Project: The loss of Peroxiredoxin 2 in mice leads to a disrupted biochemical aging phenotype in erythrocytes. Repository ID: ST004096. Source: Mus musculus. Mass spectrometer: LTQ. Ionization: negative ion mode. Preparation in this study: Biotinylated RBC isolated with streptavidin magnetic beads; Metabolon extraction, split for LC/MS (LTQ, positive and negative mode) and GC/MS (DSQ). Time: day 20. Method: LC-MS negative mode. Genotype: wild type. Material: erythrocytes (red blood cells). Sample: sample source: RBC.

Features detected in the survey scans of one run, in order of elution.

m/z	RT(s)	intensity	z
615.9	41	8.3e3	-
302.0	41	7.6e3	-
477.6	42	1.2e4	-
782.3	42	1.2e4	-
639.5	42	1.2e4	-
436.8	42	1.2e4	-
501.9	42	1.2e4	-
691.6	42	1.2e4	-
108.1	42	1.1e4	-
698.0	42	1.1e4	-
875.2	42	1.1e4	-
664.0	42	1.1e4	-
724.6	42	1.0e4	-
729.1	42	1.0e4	-
899.0	42	1.0e4	1
627.1	42	1.0e4	-
718.0	42	9.8e3	-
731.7	42	9.0e3	-
175.1	42	8.9e3	-
809.7	42	8.8e3	-
104.2	42	8.5e3	-
871.5	42	8.2e3	-
798.8	42	7.5e3	-
860.4	42	7.1e3	-
117.2	42	7.0e3	-
818.2	42	6.7e3	-
597.6	42	1.2e4	-
813.0	42	1.2e4	-
821.8	42	1.2e4	-
668.7	42	1.1e4	-
769.4	42	1.1e4	-
739.7	42	1.1e4	-
719.9	42	1.0e4	-
755.3	42	9.9e3	1
764.1	42	9.0e3	-
836.1	42	8.5e3	-
833.1	42	8.5e3	1
908.1	42	8.4e3	-
876.9	42	7.6e3	-
778.6	42	1.2e4	-
659.4	42	1.2e4	-
697.5	42	1.1e4	-
866.4	42	1.1e4	-
283.7	42	9.7e3	-
168.2	42	9.3e3	-
765.8	42	9.1e3	-
780.1	42	8.5e3	-
643.2	42	8.4e3	-
764.8	42	7.4e3	-
856.7	42	5.8e3	-
784.7	43	1.2e4	-
744.1	43	1.1e4	-
854.6	43	1.1e4	-
719.5	43	1.0e4	-
788.2	43	1.0e4	-
737.2	43	1.0e4	-
247.9	43	1.0e4	-
174.2	43	9.8e3	-
700.8	43	9.6e3	-
695.7	43	9.6e3	-
776.0	43	9.5e3	-
865.4	43	9.4e3	-
319.6	43	9.4e3	-
290.1	43	7.7e3	-
731.0	43	7.5e3	-
358.9	43	7.5e3	-
136.1	43	7.3e3	-
757.7	43	7.1e3	-
840.8	43	1.2e4	1
690.6	43	1.2e4	-
549.8	43	1.1e4	-
837.0	43	1.1e4	-
226.0	43	1.1e4	-
610.8	43	1.0e4	-
825.6	43	9.9e3	-
512.7	43	9.6e3	-
716.7	43	9.4e3	-
759.6	43	7.9e3	-
635.0	43	7.5e3	-
917.9	43	7.2e3	-
698.8	44	1.2e4	-
497.0	44	1.1e4	-
116.1	44	9.7e3	-
720.6	44	9.0e3	-
680.8	44	6.5e3	-
387.9	44	4.9e3	-
423.8	44	4.6e3	-
333.0	44	5.7e3	-
181.1	44	5.6e3	-
149.1	45	1.1e4	-
340.6	45	5.3e3	-
391.0	45	3.5e3	-
170.2	45	3.4e3	-
527.7	45	2.4e3	-
551.7	45	1.6e3	-
588.0	45	5.6e3	-
249.1	45	4.5e3	-
417.9	45	1.7e3	-
239.2	45	1.7e3	-
242.1	45	1.3e3	-
427.7	46	1.2e4	1
377.0	46	6.6e3	1
393.0	46	4.1e3	-
322.0	46	3.6e3	-
365.2	46	2.9e3	-
100.2	46	2.7e3	-
401.1	46	2.4e3	-
650.8	46	2.0e3	-
352.3	46	1.4e3	-
110.3	46	1.0e3	-
674.9	46	8.9e2	-
338.1	46	7.4e3	1
304.1	46	6.4e3	-
400.8	46	3.5e3	-
342.0	46	2.6e3	-
409.3	46	2.0e3	-
420.3	46	1.4e3	-
515.9	46	1.4e3	-
449.7	46	1.3e3	-
235.3	46	1.1e3	-
114.2	47	7.5e3	-
195.0	47	2.8e3	-
140.2	47	2.3e3	-
423.2	47	1.1e3	-
237.1	47	1.0e3	-
483.5	47	1.0e3	-
335.4	47	1.0e3	-
368.1	48	3.9e3	-
468.0	48	2.9e3	-
652.9	48	2.4e3	-
437.2	48	1.8e3	-
381.8	48	1.7e3	-
435.4	48	1.5e3	-
218.5	48	1.4e3	-
299.2	48	1.0e3	-
332.2	48	9.1e2	-
253.2	48	7.3e3	-
378.4	48	1.3e3	-
868.0	48	1.0e3	1
446.8	48	9.1e2	-
234.9	49	1.5e3	-
282.4	49	1.5e3	-
279.2	49	1.3e3	-
300.4	49	1.1e3	-
576.1	49	1.0e3	-
216.3	49	9.4e2	-
141.2	49	3.7e3	-
286.1	49	1.7e3	-
311.9	49	6.7e3	-
120.3	49	4.5e3	-
244.1	49	2.8e3	-
273.9	49	2.8e3	-
211.1	49	2.6e3	-
243.2	49	2.4e3	-
327.3	49	1.3e3	-
502.7	49	1.2e3	-
217.0	50	1.9e3	-
457.0	50	1.8e3	1
305.2	50	1.6e3	-
503.1	50	1.1e3	-
134.4	50	4.5e3	-
333.3	50	1.5e3	-
202.2	50	1.3e3	-
246.1	51	2.0e3	-
316.5	51	1.5e3	-
351.1	51	1.5e3	-
110.2	51	1.1e3	-
301.1	51	1.1e3	-
524.1	51	9.2e2	-
313.2	51	9.0e2	-
204.2	52	1.7e3	-
360.1	53	7.9e3	1
506.0	53	1.7e3	1
328.4	53	1.4e3	-
126.2	53	2.0e3	-
278.5	53	9.4e2	-
310.2	54	1.9e3	-
558.1	54	1.7e3	-
326.1	54	1.5e3	-
409.7	54	1.0e3	-
150.3	54	1.0e4	-
206.2	54	1.5e3	-
643.1	55	2.8e3	1
320.9	55	1.7e3	1
252.3	55	1.3e3	-
543.6	55	1.8e3	1
344.4	55	1.5e3	-
260.8	56	2.3e3	-
320.6	56	1.6e3	-
282.5	56	1.2e3	-
263.9	57	5.0e3	-
265.0	57	1.9e3	-
216.2	57	1.8e3	-
360.0	57	2.8e3	-
156.2	57	2.4e3	-
485.1	57	1.5e3	1
242.1	57	1.2e3	-
248.0	57	9.7e2	-
224.1	58	2.8e3	-
416.9	58	9.0e2	-
